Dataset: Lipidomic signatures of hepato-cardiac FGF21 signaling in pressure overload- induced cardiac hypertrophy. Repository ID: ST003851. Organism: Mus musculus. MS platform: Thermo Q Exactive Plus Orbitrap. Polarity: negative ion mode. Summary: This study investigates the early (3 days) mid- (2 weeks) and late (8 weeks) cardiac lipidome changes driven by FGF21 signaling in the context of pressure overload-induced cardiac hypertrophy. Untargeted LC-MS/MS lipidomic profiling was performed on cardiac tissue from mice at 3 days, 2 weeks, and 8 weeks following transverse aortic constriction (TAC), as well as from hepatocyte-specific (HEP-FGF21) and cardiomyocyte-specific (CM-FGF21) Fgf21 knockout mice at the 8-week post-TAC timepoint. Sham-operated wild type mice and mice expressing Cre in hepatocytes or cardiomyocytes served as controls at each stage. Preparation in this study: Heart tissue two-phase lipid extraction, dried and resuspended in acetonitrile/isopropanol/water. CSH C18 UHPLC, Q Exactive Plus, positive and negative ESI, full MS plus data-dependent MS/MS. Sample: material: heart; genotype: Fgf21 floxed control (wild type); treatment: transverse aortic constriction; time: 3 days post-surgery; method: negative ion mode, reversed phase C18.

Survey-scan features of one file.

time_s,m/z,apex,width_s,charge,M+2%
568,789.816,1.5e5,4,-,-
568,786.547,1.4e5,4,-,-
568,159.978,1.3e5,5,-,-
568,353.025,8.3e4,9,-,-
569,935.432,1.6e5,9,-,-
569,250.995,1.3e5,50,-,-
571,231.931,1.8e5,15,-,-
571,858.527,1.6e5,31,-,-
573,934.430,1.7e5,5,-,-
573,601.030,9.2e4,4,-,-
574,791.267,2.7e5,11,1,-
574,495.028,8.9e4,4,-,-
575,883.619,3.2e5,16,-,-
575,772.532,1.7e5,8,-,-
575,789.805,2.0e5,10,1,-
575,786.548,1.7e5,8,-,-
576,913.583,3.1e5,8,-,-
576,801.614,2.7e5,11,-,-
576,862.561,1.6e5,18,-,-
576,889.581,3.1e5,4,1,-
576,419.257,1.7e5,16,-,-
576,197.763,1.6e5,11,-,-
576,367.004,7.8e4,6,-,-
576,591.048,6.8e4,46,-,-
577,795.553,2.1e5,8,-,-
577,381.020,1.0e5,8,-,-
577,299.016,7.9e4,11,-,-
578,611.034,9.0e4,4,-,-
579,267.010,1.1e5,6,-,-
579,671.071,8.0e4,9,-,-
579,317.006,6.5e4,11,-,-
580,916.482,2.7e5,4,1,-
580,746.713,1.0e5,5,-,-
580,463.226,9.8e4,9,-,-
580,630.514,8.4e4,4,-,-
580,187.941,8.3e4,3,-,-
580,409.014,7.7e4,8,-,-
580,264.991,6.8e4,4,-,-
580,745.707,6.8e4,5,-,-
581,938.471,2.9e5,16,-,-
581,700.530,2.8e5,8,-,-
581,848.455,2.0e5,6,1,-
581,258.901,1.4e5,14,-,-
581,906.624,1.2e5,7,-,-
581,851.564,7.4e4,33,-,-
581,235.003,7.4e4,6,-,-
581,513.036,6.2e4,30,-,-
582,736.530,2.7e5,7,1,-
582,245.004,7.4e4,3,-,-
582,669.040,7.2e4,6,-,-
582,625.517,6.5e4,4,-,-
582,599.035,6.2e4,4,-,-
582,722.503,1.5e5,5,-,-
582,445.032,8.0e4,14,-,-
582,965.485,7.3e4,4,-,-
582,629.062,6.2e4,43,-,-
583,212.910,1.2e5,7,-,-
583,230.988,7.8e4,15,-,-
583,531.010,7.8e4,7,-,-
583,315.008,7.6e4,30,-,-
583,445.012,7.4e4,25,-,-
584,415.022,1.1e5,34,-,-
584,551.034,7.5e4,62,-,-
584,1029.539,6.4e4,5,-,-
584,477.038,6.3e4,13,-,-
585,789.615,9.5e4,8,-,-
585,583.040,9.0e4,65,-,-
585,212.997,8.4e4,13,-,-
585,907.628,7.2e4,5,-,-
585,772.596,7.5e4,7,-,-
586,269.006,7.1e4,29,-,-
586,245.004,6.7e4,3,-,-
586,255.006,6.3e4,15,-,-
586,777.614,3.2e5,9,1,-
586,209.004,1.0e5,27,-,-
586,897.459,9.6e4,9,1,-
587,284.997,7.3e4,29,-,-
587,377.025,6.6e4,12,-,-
588,838.597,2.0e5,12,-,-
588,865.606,1.1e5,9,-,-
588,541.031,6.6e4,56,-,-
588,248.999,6.6e4,37,-,-
588,527.015,6.3e4,60,-,-
588,762.545,2.9e5,11,1,-
588,305.023,9.9e4,34,-,-
588,195.007,7.5e4,63,-,-
588,451.003,7.2e4,34,-,-
588,473.005,7.1e4,33,-,-
588,581.044,6.7e4,27,-,-
589,767.544,3.3e5,9,1,-
589,945.573,1.7e5,15,1,-
589,355.020,1.6e5,28,-,-
589,726.547,1.1e5,9,1,-
589,159.893,1.0e5,21,-,-
589,206.988,9.8e4,32,-,-
589,156.894,8.9e4,21,-,-
589,816.451,8.4e4,21,-,-
589,501.036,7.8e4,59,-,-
589,281.006,7.2e4,32,-,-
589,747.519,6.9e4,37,-,-
